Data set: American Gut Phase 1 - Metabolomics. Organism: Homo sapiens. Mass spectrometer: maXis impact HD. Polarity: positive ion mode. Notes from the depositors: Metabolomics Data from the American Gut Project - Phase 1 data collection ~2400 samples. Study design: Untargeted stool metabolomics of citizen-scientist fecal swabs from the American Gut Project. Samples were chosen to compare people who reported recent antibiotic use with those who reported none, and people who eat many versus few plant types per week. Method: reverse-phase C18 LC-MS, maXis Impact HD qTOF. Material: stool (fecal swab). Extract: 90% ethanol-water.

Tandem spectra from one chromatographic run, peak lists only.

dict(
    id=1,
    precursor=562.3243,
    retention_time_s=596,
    masses=np.array([265.2856, 283.2617, 310.3156, 311.3279, 515.3146, 546.5174, 559.3836, 559.5143, 560.3854, 562.3298]),
    heights=np.array([18, 21, 26, 15, 38, 14, 100, 19, 75, 45])
)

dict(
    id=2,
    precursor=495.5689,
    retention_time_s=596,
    masses=np.array([98.9848, 181.1895, 203.1164, 267.1760, 435.3469, 454.3448, 457.3398, 478.4968, 492.5006, 495.5747]),
    heights=np.array([10, 9, 10, 15, 19, 9, 14, 10, 14, 100])
)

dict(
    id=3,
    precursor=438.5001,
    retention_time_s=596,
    masses=np.array([87.0441, 93.0691, 98.9837, 100.9870, 116.9976, 177.1624, 268.1805, 284.2614, 322.1261, 438.5018]),
    heights=np.array([9, 4, 100, 5, 4, 4, 9, 6, 3, 74])
)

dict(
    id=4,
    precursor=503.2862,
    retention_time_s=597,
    masses=np.array([115.0771, 133.0882, 155.1451, 195.1190, 198.1870, 421.7297, 457.2798, 500.3751, 501.3497, 503.2830]),
    heights=np.array([5, 5, 5, 5, 5, 7, 6, 10, 7, 100])
)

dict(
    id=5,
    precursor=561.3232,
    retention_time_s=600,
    masses=np.array([124.0840, 282.2722, 393.0012, 457.2870, 513.3372, 516.3221, 518.2811, 559.3830, 559.5098, 561.3231]),
    heights=np.array([6, 10, 6, 9, 7, 7, 6, 63, 11, 100])
)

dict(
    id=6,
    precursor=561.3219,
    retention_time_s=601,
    masses=np.array([124.0900, 282.2773, 310.3126, 321.3342, 515.3224, 547.3401, 559.0714, 559.3795, 559.5139, 561.3285]),
    heights=np.array([7, 6, 8, 5, 9, 5, 6, 81, 15, 100])
)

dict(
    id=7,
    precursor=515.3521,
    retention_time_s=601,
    masses=np.array([82.9471, 241.1418, 283.1675, 349.1826, 469.2741, 494.5017, 495.4883, 512.0518, 512.4998, 515.3570]),
    heights=np.array([7, 5, 9, 5, 5, 7, 7, 5, 7, 100])
)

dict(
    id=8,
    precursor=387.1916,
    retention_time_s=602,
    masses=np.array([205.1803, 206.1990, 283.1453, 322.3169, 329.1617, 339.2613, 341.2064, 371.2231, 385.2607, 387.1972]),
    heights=np.array([8, 7, 13, 8, 6, 14, 16, 7, 24, 100])
)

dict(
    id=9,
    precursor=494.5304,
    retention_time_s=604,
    masses=np.array([98.9870, 175.0937, 270.3028, 342.3319, 367.2930, 386.9714, 457.3431, 487.8023, 491.5595, 492.4455]),
    heights=np.array([100, 74, 82, 91, 53, 62, 76, 62, 74, 53])
)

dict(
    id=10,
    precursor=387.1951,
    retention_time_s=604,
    masses=np.array([283.1531, 318.9988, 341.1869, 342.1907, 371.2118, 385.2546, 385.2818, 387.2002]),
    heights=np.array([5, 4, 10, 4, 3, 10, 9, 100])
)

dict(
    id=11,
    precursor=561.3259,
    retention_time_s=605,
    masses=np.array([96.0925, 97.1084, 124.0851, 264.2403, 515.3217, 544.5284, 558.4037, 559.3830, 559.5143, 561.3241]),
    heights=np.array([5, 5, 5, 5, 9, 7, 5, 73, 20, 100])
)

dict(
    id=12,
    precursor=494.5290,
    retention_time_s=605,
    masses=np.array([98.9838, 109.1011, 235.1794, 284.1766, 435.2213, 435.2917, 435.3542, 489.8241, 491.4860, 492.5117]),
    heights=np.array([100, 56, 60, 63, 81, 65, 93, 63, 56, 56])
)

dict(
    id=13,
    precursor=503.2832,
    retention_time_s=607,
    masses=np.array([121.0292, 140.0692, 338.1283, 366.9819, 428.1021, 457.2456, 457.2866, 501.2979, 501.3519, 503.2816]),
    heights=np.array([7, 7, 8, 8, 6, 9, 14, 10, 13, 100])
)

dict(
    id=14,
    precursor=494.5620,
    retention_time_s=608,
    masses=np.array([85.1036, 98.9831, 125.1344, 158.9648, 270.2891, 270.3240, 453.3421, 492.1712, 492.4243, 494.5658]),
    heights=np.array([4, 5, 8, 9, 7, 4, 6, 5, 5, 100])
)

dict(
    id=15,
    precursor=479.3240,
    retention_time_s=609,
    masses=np.array([98.9818, 159.9733, 218.9814, 233.1594, 267.1725, 268.2707, 388.2305, 435.3469, 477.2130, 479.3248]),
    heights=np.array([25, 7, 11, 9, 9, 8, 11, 7, 7, 100])
)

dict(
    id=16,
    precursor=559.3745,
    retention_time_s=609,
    masses=np.array([87.0446, 124.0852, 421.2448, 515.3234, 552.8125, 556.3667, 556.5396, 557.3702, 557.4095, 559.3807]),
    heights=np.array([10, 13, 11, 9, 7, 10, 7, 13, 13, 100])
)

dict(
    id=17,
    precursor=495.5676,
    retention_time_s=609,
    masses=np.array([98.9827, 285.8104, 328.1675, 336.8017, 343.0901, 407.3384, 457.3365, 493.2350, 493.3105, 495.5717]),
    heights=np.array([7, 8, 7, 7, 11, 8, 8, 15, 7, 100])
)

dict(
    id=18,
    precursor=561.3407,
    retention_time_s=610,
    masses=np.array([102.0738, 173.1012, 361.7412, 457.2733, 515.3134, 516.3141, 557.2974, 558.5032, 559.3813, 559.5268]),
    heights=np.array([5, 5, 5, 5, 6, 9, 5, 7, 100, 12])
)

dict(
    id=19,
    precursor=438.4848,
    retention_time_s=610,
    masses=np.array([98.9840, 107.9684, 113.0961, 115.9678, 177.1642, 179.1824, 231.0057, 275.1964, 381.1591, 436.2255]),
    heights=np.array([100, 15, 8, 15, 9, 7, 7, 7, 7, 6])
)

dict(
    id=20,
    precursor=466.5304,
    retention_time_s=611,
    masses=np.array([100.9279, 205.1852, 225.0430, 226.1544, 260.0318, 283.1690, 376.2235, 396.2535, 407.2470, 466.5313]),
    heights=np.array([4, 4, 4, 4, 6, 3, 4, 3, 7, 100])
)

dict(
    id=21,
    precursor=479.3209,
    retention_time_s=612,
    masses=np.array([98.9856, 116.9941, 131.0685, 142.9445, 311.2932, 312.1490, 460.3359, 477.2330, 477.4497, 479.3210]),
    heights=np.array([7, 16, 11, 7, 7, 10, 6, 6, 8, 100])
)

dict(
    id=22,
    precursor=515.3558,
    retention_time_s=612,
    masses=np.array([125.0004, 197.1138, 240.2792, 314.2828, 504.5029, 512.4643, 512.5018, 513.3060, 513.3751, 515.3528]),
    heights=np.array([7, 8, 7, 8, 9, 13, 8, 7, 16, 100])
)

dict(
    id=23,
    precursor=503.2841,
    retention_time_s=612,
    masses=np.array([184.8900, 209.9407, 219.1802, 233.1379, 319.1208, 457.2725, 458.2767, 501.3151, 501.3642, 503.2795]),
    heights=np.array([9, 7, 9, 8, 9, 17, 10, 11, 17, 100])
)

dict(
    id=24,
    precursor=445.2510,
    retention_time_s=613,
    masses=np.array([109.1039, 118.0846, 187.0343, 271.2458, 341.1945, 399.2380, 401.1633, 401.9959, 443.2979, 443.3251]),
    heights=np.array([31, 30, 70, 45, 46, 100, 32, 30, 86, 89])
)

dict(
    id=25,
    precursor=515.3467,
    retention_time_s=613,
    masses=np.array([119.0791, 274.2809, 284.2644, 311.2923, 370.2195, 485.3645, 512.3605, 512.4907, 513.2198, 513.4084]),
    heights=np.array([63, 100, 50, 55, 55, 66, 74, 92, 45, 66])
)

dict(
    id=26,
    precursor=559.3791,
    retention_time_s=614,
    masses=np.array([87.0424, 145.0853, 285.2936, 371.2362, 402.1448, 457.2772, 470.3350, 515.3171, 539.3491, 559.3788]),
    heights=np.array([18, 5, 5, 6, 5, 7, 6, 16, 5, 100])
)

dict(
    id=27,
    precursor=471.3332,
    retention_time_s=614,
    masses=np.array([140.9753, 305.1397, 339.1449, 343.2256, 386.9762, 424.3055, 451.3654, 468.5327, 469.3101, 471.3322]),
    heights=np.array([7, 6, 7, 7, 8, 7, 7, 11, 6, 100])
)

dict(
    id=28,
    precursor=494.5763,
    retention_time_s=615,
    masses=np.array([90.9765, 98.9862, 243.2508, 247.1270, 254.2428, 298.3178, 376.2520, 457.3401, 472.4908, 492.5549]),
    heights=np.array([35, 100, 23, 35, 33, 28, 37, 72, 44, 47])
)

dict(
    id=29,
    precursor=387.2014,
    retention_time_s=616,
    masses=np.array([122.0931, 385.2253, 385.2613, 385.2863, 387.1967]),
    heights=np.array([3, 7, 15, 14, 100])
)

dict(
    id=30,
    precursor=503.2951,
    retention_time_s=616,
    masses=np.array([90.9768, 199.0887, 287.1716, 296.0303, 399.2484, 457.2826, 458.2934, 460.8344, 500.3683, 501.3900]),
    heights=np.array([42, 65, 73, 67, 91, 91, 44, 45, 64, 100])
)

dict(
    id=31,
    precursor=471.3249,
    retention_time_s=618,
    masses=np.array([380.3140, 467.5327, 468.4981, 468.5391, 469.5616, 471.3251]),
    heights=np.array([12, 6, 7, 20, 11, 100])
)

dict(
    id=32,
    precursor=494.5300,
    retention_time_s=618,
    masses=np.array([145.0844, 189.1624, 242.2517, 262.2074, 289.8120, 375.1963, 426.0146, 426.9788, 479.4079, 492.3701]),
    heights=np.array([86, 64, 75, 83, 75, 61, 61, 58, 86, 100])
)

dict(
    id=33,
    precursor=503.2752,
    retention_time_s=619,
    masses=np.array([80.9476, 300.2876, 399.2317, 399.2604, 411.2755, 437.2009, 457.3051, 501.3522, 501.3753, 501.4638]),
    heights=np.array([36, 49, 40, 46, 73, 81, 59, 71, 100, 65])
)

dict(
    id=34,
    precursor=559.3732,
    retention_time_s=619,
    masses=np.array([87.0446, 393.2238, 413.6971, 450.0129, 515.3177, 530.3433, 556.3693, 556.8868, 557.3475, 559.3777]),
    heights=np.array([5, 6, 5, 5, 12, 6, 8, 6, 10, 100])
)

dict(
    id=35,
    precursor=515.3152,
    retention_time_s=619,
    masses=np.array([123.0891, 184.0728, 309.1088, 352.1589, 411.2699, 499.3434, 512.5032, 513.1999, 513.3071, 513.3460]),
    heights=np.array([52, 43, 48, 63, 43, 48, 100, 60, 85, 53])
)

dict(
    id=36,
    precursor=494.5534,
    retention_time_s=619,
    masses=np.array([99.1178, 232.1369, 270.2759, 270.3161, 339.1548, 435.2855, 450.9753, 489.8059, 492.5557, 492.5952]),
    heights=np.array([46, 52, 100, 56, 38, 39, 41, 44, 67, 48])
)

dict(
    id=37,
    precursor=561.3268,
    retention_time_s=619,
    masses=np.array([99.0785, 124.0824, 193.1616, 199.1688, 263.2379, 341.1871, 515.3027, 559.3808, 559.5240, 561.3265]),
    heights=np.array([8, 6, 6, 5, 5, 5, 6, 86, 12, 100])
)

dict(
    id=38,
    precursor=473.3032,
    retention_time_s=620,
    masses=np.array([219.2168, 469.2836, 470.3662, 471.3298, 473.3053]),
    heights=np.array([8, 5, 13, 100, 70])
)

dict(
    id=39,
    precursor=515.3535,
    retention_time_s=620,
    masses=np.array([241.1542, 256.2645, 256.9548, 444.9700, 445.2523, 502.4185, 512.2926, 513.3354, 513.3906, 515.3530]),
    heights=np.array([4, 5, 4, 7, 5, 6, 4, 8, 9, 100])
)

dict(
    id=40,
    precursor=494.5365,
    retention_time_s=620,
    masses=np.array([184.8103, 232.1388, 256.2566, 311.9113, 329.2153, 437.4442, 444.2669, 466.0390, 491.3040, 494.5380]),
    heights=np.array([6, 6, 10, 6, 5, 6, 5, 5, 5, 100])
)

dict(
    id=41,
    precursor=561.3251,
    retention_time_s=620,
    masses=np.array([183.1320, 225.1726, 327.3303, 457.2801, 515.3192, 537.3766, 559.2789, 559.3853, 559.5158, 561.3266]),
    heights=np.array([6, 5, 5, 6, 19, 6, 9, 76, 27, 100])
)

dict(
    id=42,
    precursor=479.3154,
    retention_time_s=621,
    masses=np.array([87.0413, 95.0867, 311.1467, 313.2057, 450.2451]),
    heights=np.array([81, 100, 78, 78, 100])
)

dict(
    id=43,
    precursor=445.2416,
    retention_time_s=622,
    masses=np.array([90.9737, 187.0412, 276.9570, 315.8921, 341.2003, 369.1765, 399.2384, 443.2300, 443.3192, 445.2425]),
    heights=np.array([3, 3, 3, 6, 7, 4, 17, 5, 13, 100])
)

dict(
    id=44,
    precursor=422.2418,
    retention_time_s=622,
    masses=np.array([133.0875, 146.9828, 221.0568, 223.1094, 321.1474, 322.1485, 343.0658, 343.1676, 377.3423]),
    heights=np.array([19, 100, 38, 26, 69, 45, 29, 35, 35])
)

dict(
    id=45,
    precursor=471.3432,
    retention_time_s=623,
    masses=np.array([374.2442, 399.2448, 427.2754, 441.7448, 457.1272, 467.5430, 468.5642, 469.5325]),
    heights=np.array([43, 59, 49, 62, 70, 51, 100, 89])
)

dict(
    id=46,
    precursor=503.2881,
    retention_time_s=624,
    masses=np.array([168.0727, 379.1449, 437.2028, 452.2277, 457.2422, 457.2869, 458.2870, 467.3469, 501.3862, 503.2812]),
    heights=np.array([6, 4, 4, 5, 5, 17, 5, 4, 5, 100])
)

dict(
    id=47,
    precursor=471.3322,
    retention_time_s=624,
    masses=np.array([171.1353, 190.0062, 205.1386, 302.9675, 451.3669, 468.4491, 468.5382, 469.2352, 469.7951, 471.3311]),
    heights=np.array([6, 4, 7, 6, 5, 6, 10, 5, 5, 100])
)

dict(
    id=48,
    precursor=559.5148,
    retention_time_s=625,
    masses=np.array([87.0442, 203.1303, 457.2833, 515.3154, 531.5058, 551.6699, 556.3868, 557.3660, 557.4128, 559.5206]),
    heights=np.array([8, 3, 4, 13, 3, 3, 5, 3, 7, 100])
)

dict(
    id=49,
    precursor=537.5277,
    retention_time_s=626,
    masses=np.array([119.0828, 121.1041, 137.1328, 281.3008, 282.2801, 283.2845, 299.3029, 310.3064, 535.5551, 537.5335]),
    heights=np.array([20, 13, 22, 16, 100, 19, 29, 15, 13, 53])
)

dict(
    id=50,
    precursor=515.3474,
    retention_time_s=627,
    masses=np.array([89.0613, 198.1252, 283.2711, 324.1376, 379.1746, 427.2719, 471.2989, 473.2993, 512.5009, 515.3487]),
    heights=np.array([11, 7, 7, 11, 7, 7, 11, 6, 13, 100])
)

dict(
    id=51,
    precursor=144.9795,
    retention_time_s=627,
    masses=np.array([121.9654, 122.9675, 123.9664, 131.9660, 139.9767, 144.9817]),
    heights=np.array([100, 5, 6, 10, 4, 35])
)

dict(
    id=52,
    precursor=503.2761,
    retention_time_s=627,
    masses=np.array([198.0847, 399.2318, 457.2769, 458.2793, 485.3552, 488.3031, 500.3537, 501.0729, 501.3274]),
    heights=np.array([52, 44, 98, 100, 33, 65, 40, 62, 60])
)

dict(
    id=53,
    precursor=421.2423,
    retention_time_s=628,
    masses=np.array([146.9815, 201.1486, 221.0542, 227.2010, 261.1441, 275.2666, 321.1375, 347.3627, 354.9908, 419.2706]),
    heights=np.array([33, 39, 96, 61, 33, 44, 83, 69, 100, 46])
)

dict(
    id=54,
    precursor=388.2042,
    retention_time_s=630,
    masses=np.array([209.1525, 218.9168, 257.9458, 297.3383, 341.1881, 368.3951, 386.3028, 388.2038]),
    heights=np.array([20, 16, 17, 19, 34, 26, 23, 100])
)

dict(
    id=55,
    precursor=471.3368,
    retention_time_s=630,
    masses=np.array([115.0790, 200.1719, 417.1880, 468.5404, 469.2479, 469.3186, 469.5380]),
    heights=np.array([44, 28, 36, 80, 25, 100, 31])
)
